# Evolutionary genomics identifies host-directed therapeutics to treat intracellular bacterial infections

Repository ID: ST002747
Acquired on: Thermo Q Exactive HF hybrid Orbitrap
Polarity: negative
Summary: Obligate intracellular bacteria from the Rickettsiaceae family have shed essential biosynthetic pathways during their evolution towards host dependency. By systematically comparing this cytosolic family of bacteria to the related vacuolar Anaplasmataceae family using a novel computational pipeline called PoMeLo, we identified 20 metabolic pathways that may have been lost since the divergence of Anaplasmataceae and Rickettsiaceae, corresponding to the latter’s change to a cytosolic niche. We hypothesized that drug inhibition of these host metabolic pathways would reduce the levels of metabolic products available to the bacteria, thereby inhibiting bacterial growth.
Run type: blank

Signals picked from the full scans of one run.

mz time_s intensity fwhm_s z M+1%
280.1365 518 4.9e5 3 1 9
358.0795 518 1.4e5 3 - -
258.1544 518 1.2e5 2 - -
68.9957 518 1.1e5 22 - -
130.0447 518 1.1e5 5 - -
338.0398 518 9.9e4 2 - -
130.9924 518 7.3e4 62 - -
142.9440 518 5.7e4 8 - -
231.9451 518 5.6e4 7 - -
302.0517 518 4.9e4 3 - -
273.0168 518 4.7e4 34 - -
78.9590 519 4.3e5 11 - -
106.0478 519 4.2e5 3 1 14
195.0509 519 2.2e5 10 - -
75.0310 519 1.3e5 3 - -
231.8700 519 7.7e4 4 - -
348.1239 519 6.4e4 3 - -
244.9631 519 5.0e4 2 - -
156.9251 519 4.8e4 6 - -
182.9967 519 4.7e4 5 - -
247.9821 519 6.3e5 3 - -
237.0974 519 5.8e5 3 - -
205.0309 519 5.7e5 3 - -
175.0414 519 4.9e5 4 - -
206.9788 519 2.1e5 4 - -
341.1214 519 1.6e5 4 1 16
230.0500 519 1.1e5 3 - -
223.1013 519 8.9e4 3 - -
434.8639 519 8.8e4 7 - -
293.9876 519 8.6e4 3 - -
234.0784 519 8.4e4 3 - -
243.0288 519 6.4e4 4 - -
269.0349 519 6.0e4 2 - -
162.9893 519 6.0e4 3 - -
279.1303 519 5.4e4 3 - -
223.9940 519 5.3e4 3 - -
248.9823 519 4.9e4 3 - -
320.0622 519 2.3e5 5 - -
315.0403 519 1.5e5 3 - -
165.0126 519 8.8e4 3 - -
